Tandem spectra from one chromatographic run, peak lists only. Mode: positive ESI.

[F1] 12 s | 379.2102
[
m/z 149.0211 intensidad 35
m/z 154.9321 intensidad 10
m/z 172.9435 intensidad 10
m/z 196.9414 intensidad 7
m/z 214.9525 intensidad 100
m/z 232.9644 intensidad 10
m/z 256.9656 intensidad 28
m/z 257.0011 intensidad 20
m/z 258.9620 intensidad 24
m/z 274.9081 intensidad 12
m/z 275.0113 intensidad 9
m/z 280.0981 intensidad 8
m/z 318.9746 intensidad 12
m/z 360.9034 intensidad 7
]

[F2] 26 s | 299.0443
[
m/z 129.0509 intensidad 2
m/z 130.9394 intensidad 5
m/z 135.0061 intensidad 3
m/z 135.0771 intensidad 2
m/z 187.0031 intensidad 6
m/z 197.1044 intensidad 2
m/z 211.1308 intensidad 5
m/z 217.0137 intensidad 7
m/z 220.8832 intensidad 3
m/z 238.9267 intensidad 2
m/z 238.9989 intensidad 12
m/z 240.1285 intensidad 2
m/z 243.0612 intensidad 3
m/z 299.0428 intensidad 100
]

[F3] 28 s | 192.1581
[
m/z 56.0510 intensidad 4
m/z 59.0513 intensidad 6
m/z 70.0646 intensidad 3
m/z 86.0610 intensidad 2
m/z 98.0976 intensidad 8
m/z 105.0675 intensidad 2
m/z 116.1088 intensidad 3
m/z 133.0666 intensidad 2
m/z 134.0615 intensidad 2
m/z 156.1425 intensidad 14
m/z 174.1469 intensidad 46
m/z 192.1600 intensidad 100
]

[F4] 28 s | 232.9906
[
m/z 69.0425 intensidad 1
m/z 107.0602 intensidad 3
m/z 107.0733 intensidad 1
m/z 136.9415 intensidad 1
m/z 149.0600 intensidad 1
m/z 232.9938 intensidad 100
]

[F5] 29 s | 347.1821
[
m/z 59.0627 intensidad 5
m/z 128.9923 intensidad 4
m/z 203.0394 intensidad 4
m/z 215.0499 intensidad 8
m/z 243.0054 intensidad 4
m/z 246.0872 intensidad 4
m/z 249.0881 intensidad 6
m/z 259.0459 intensidad 7
m/z 285.0226 intensidad 17
m/z 289.1149 intensidad 11
m/z 303.0323 intensidad 20
m/z 305.1138 intensidad 7
m/z 306.1254 intensidad 10
m/z 347.1817 intensidad 100
]

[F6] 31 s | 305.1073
[
m/z 56.9689 intensidad 3
m/z 98.9757 intensidad 11
m/z 113.0585 intensidad 9
m/z 114.0632 intensidad 9
m/z 159.0121 intensidad 5
m/z 172.0134 intensidad 3
m/z 215.0717 intensidad 8
m/z 217.0981 intensidad 7
m/z 225.0178 intensidad 4
m/z 227.0378 intensidad 4
m/z 245.0824 intensidad 36
m/z 263.0912 intensidad 9
m/z 263.1077 intensidad 3
m/z 305.1057 intensidad 100
]

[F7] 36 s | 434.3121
[
m/z 59.0629 intensidad 13
m/z 119.0858 intensidad 26
m/z 120.0891 intensidad 18
m/z 121.0918 intensidad 4
m/z 135.0803 intensidad 10
m/z 136.0837 intensidad 7
m/z 137.0859 intensidad 3
m/z 282.1408 intensidad 3
m/z 283.1437 intensidad 5
m/z 417.2174 intensidad 74
m/z 434.3113 intensidad 100
]

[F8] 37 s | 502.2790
[
m/z 88.0764 intensidad 22
m/z 119.0852 intensidad 9
m/z 135.0792 intensidad 2
m/z 281.1392 intensidad 3
m/z 415.2103 intensidad 17
m/z 502.2779 intensidad 100
]

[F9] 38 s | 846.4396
[
m/z 119.0858 intensidad 11
m/z 281.1381 intensidad 6
m/z 415.2113 intensidad 100
m/z 432.2380 intensidad 43
m/z 846.4409 intensidad 18
]

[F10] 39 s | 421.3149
[
m/z 287.1449 intensidad 5
m/z 292.2034 intensidad 5
m/z 302.1833 intensidad 8
m/z 376.2597 intensidad 100
m/z 421.3142 intensidad 39
]

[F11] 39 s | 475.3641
[
m/z 59.0630 intensidad 78
m/z 60.0666 intensidad 14
m/z 100.1125 intensidad 6
m/z 376.2592 intensidad 86
m/z 416.2150 intensidad 4
m/z 473.7495 intensidad 4
m/z 475.3637 intensidad 100
]

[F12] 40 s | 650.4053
[
m/z 119.0866 intensidad 15
m/z 219.1745 intensidad 70
m/z 235.1860 intensidad 6
m/z 236.1980 intensidad 3
m/z 414.2144 intensidad 4
m/z 415.1985 intensidad 9
m/z 415.2169 intensidad 25
m/z 437.1920 intensidad 6
m/z 456.1754 intensidad 16
m/z 590.0936 intensidad 6
m/z 650.4070 intensidad 100
]

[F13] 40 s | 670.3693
[
m/z 119.0886 intensidad 8
m/z 152.0625 intensidad 4
m/z 165.0673 intensidad 6
m/z 167.0860 intensidad 89
m/z 256.1709 intensidad 100
m/z 415.2166 intensidad 35
m/z 432.2396 intensidad 13
m/z 670.3712 intensidad 24
]

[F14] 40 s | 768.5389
[
m/z 376.2587 intensidad 100
m/z 393.2850 intensidad 49
m/z 453.1636 intensidad 18
m/z 454.1689 intensidad 28
m/z 751.5165 intensidad 12
m/z 768.5349 intensidad 18
]

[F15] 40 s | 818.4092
[
m/z 119.0855 intensidad 11
m/z 135.0793 intensidad 7
m/z 281.1394 intensidad 8
m/z 387.1796 intensidad 34
m/z 404.2044 intensidad 20
m/z 415.2120 intensidad 100
m/z 432.2372 intensidad 50
m/z 818.4133 intensidad 18
]

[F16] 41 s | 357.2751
[
m/z 211.0866 intensidad 4
m/z 227.1171 intensidad 21
m/z 239.0781 intensidad 5
m/z 240.0879 intensidad 17
m/z 243.1131 intensidad 7
m/z 255.1130 intensidad 100
m/z 269.1301 intensidad 6
m/z 285.1234 intensidad 6
m/z 297.1238 intensidad 79
m/z 315.1338 intensidad 48
m/z 357.2793 intensidad 52
]

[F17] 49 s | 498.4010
[
m/z 229.0509 intensidad 13
m/z 230.0555 intensidad 26
m/z 283.1764 intensidad 48
m/z 364.1317 intensidad 28
m/z 372.9685 intensidad 37
m/z 409.2982 intensidad 30
m/z 437.1909 intensidad 27
m/z 438.1949 intensidad 100
m/z 439.1863 intensidad 14
m/z 445.3310 intensidad 36
m/z 463.3428 intensidad 52
m/z 463.3684 intensidad 11
m/z 481.3829 intensidad 19
m/z 498.4012 intensidad 53
]

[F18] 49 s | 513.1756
[
m/z 124.9919 intensidad 2
m/z 185.0126 intensidad 3
m/z 215.0362 intensidad 3
m/z 217.0509 intensidad 2
m/z 229.0553 intensidad 3
m/z 233.0497 intensidad 5
m/z 245.0340 intensidad 4
m/z 275.0591 intensidad 2
m/z 289.0749 intensidad 3
m/z 319.0845 intensidad 10
m/z 379.1051 intensidad 12
m/z 453.1580 intensidad 47
m/z 471.1667 intensidad 4
m/z 513.1780 intensidad 100
]

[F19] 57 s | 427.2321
[
m/z 59.0623 intensidad 35
m/z 89.0613 intensidad 3
m/z 159.0793 intensidad 4
m/z 195.0349 intensidad 3
m/z 233.1139 intensidad 2
m/z 286.9499 intensidad 2
m/z 298.1405 intensidad 2
m/z 344.9843 intensidad 8
m/z 356.2700 intensidad 2
m/z 363.3227 intensidad 6
m/z 390.9819 intensidad 4
m/z 391.3227 intensidad 9
m/z 410.3175 intensidad 16
m/z 427.2354 intensidad 100
]

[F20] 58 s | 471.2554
[
m/z 59.0618 intensidad 13
m/z 89.0597 intensidad 4
m/z 116.9675 intensidad 14
m/z 195.0360 intensidad 100
m/z 351.1763 intensidad 5
m/z 381.8641 intensidad 5
m/z 390.3380 intensidad 18
m/z 400.3236 intensidad 7
m/z 408.3387 intensidad 8
m/z 411.0462 intensidad 7
m/z 418.3365 intensidad 14
m/z 436.3517 intensidad 12
m/z 453.3448 intensidad 16
m/z 454.3507 intensidad 36
]

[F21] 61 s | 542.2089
[
m/z 104.1074 intensidad 7
m/z 184.0727 intensidad 32
m/z 337.0225 intensidad 6
m/z 413.0538 intensidad 18
m/z 469.1177 intensidad 81
m/z 524.3103 intensidad 11
m/z 525.1774 intensidad 100
m/z 542.2047 intensidad 17
]

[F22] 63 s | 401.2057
[
m/z 59.0620 intensidad 73
m/z 240.1344 intensidad 6
m/z 289.0741 intensidad 3
m/z 296.9591 intensidad 3
m/z 401.2011 intensidad 100
]

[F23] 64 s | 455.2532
[
m/z 59.0626 intensidad 49
m/z 455.2552 intensidad 100
]

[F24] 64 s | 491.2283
[
m/z 59.0639 intensidad 24
m/z 195.0270 intensidad 3
m/z 368.9854 intensidad 4
m/z 491.2261 intensidad 100
]

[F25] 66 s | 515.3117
[
m/z 59.0625 intensidad 13
m/z 100.1130 intensidad 3
m/z 195.0352 intensidad 3
m/z 217.0048 intensidad 1
m/z 217.0200 intensidad 3
m/z 321.2412 intensidad 5
m/z 415.2151 intensidad 2
m/z 416.2148 intensidad 3
m/z 455.1574 intensidad 1
m/z 471.1714 intensidad 1
m/z 473.1594 intensidad 1
m/z 480.3967 intensidad 1
m/z 497.3367 intensidad 1
m/z 515.3109 intensidad 100
]

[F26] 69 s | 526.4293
[
m/z 59.0632 intensidad 5
m/z 89.0601 intensidad 4
m/z 133.0861 intensidad 10
m/z 249.1869 intensidad 12
m/z 283.1788 intensidad 5
m/z 327.2017 intensidad 56
m/z 383.1543 intensidad 3
m/z 443.1736 intensidad 4
m/z 468.3265 intensidad 4
m/z 473.3574 intensidad 12
m/z 473.3765 intensidad 4
m/z 491.3712 intensidad 7
m/z 509.3968 intensidad 15
m/z 526.4253 intensidad 100
]

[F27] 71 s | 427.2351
[
m/z 59.0622 intensidad 36
m/z 105.0283 intensidad 2
m/z 120.0853 intensidad 2
m/z 262.8485 intensidad 3
m/z 324.3266 intensidad 3
m/z 344.9992 intensidad 3
m/z 427.2316 intensidad 100
]

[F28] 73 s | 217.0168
[
m/z 71.9604 intensidad 2
m/z 98.9758 intensidad 14
m/z 98.9876 intensidad 5
m/z 155.0691 intensidad 1
m/z 158.0071 intensidad 7
m/z 158.0176 intensidad 10
m/z 182.1290 intensidad 1
m/z 217.0191 intensidad 100
]

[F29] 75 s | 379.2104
[
m/z 100.1114 intensidad 30
m/z 101.0607 intensidad 5
m/z 149.0213 intensidad 75
m/z 149.0280 intensidad 11
m/z 154.9316 intensidad 17
m/z 196.9428 intensidad 33
m/z 214.9518 intensidad 100
m/z 256.9650 intensidad 78
m/z 257.9759 intensidad 7
m/z 258.9572 intensidad 15
m/z 258.9686 intensidad 7
m/z 280.0962 intensidad 31
m/z 379.2097 intensidad 18
]

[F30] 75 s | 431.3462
[
m/z 59.0626 intensidad 100
m/z 116.9700 intensidad 4
m/z 195.0368 intensidad 18
m/z 237.0878 intensidad 21
m/z 431.3463 intensidad 95
]

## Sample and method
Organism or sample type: Homo sapiens
Study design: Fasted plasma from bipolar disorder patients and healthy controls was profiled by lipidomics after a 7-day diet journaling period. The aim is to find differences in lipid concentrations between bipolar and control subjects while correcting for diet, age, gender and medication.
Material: fasted plasma
Clinical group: bipolar disorder (type I)
Method: positive mode QTOF
Data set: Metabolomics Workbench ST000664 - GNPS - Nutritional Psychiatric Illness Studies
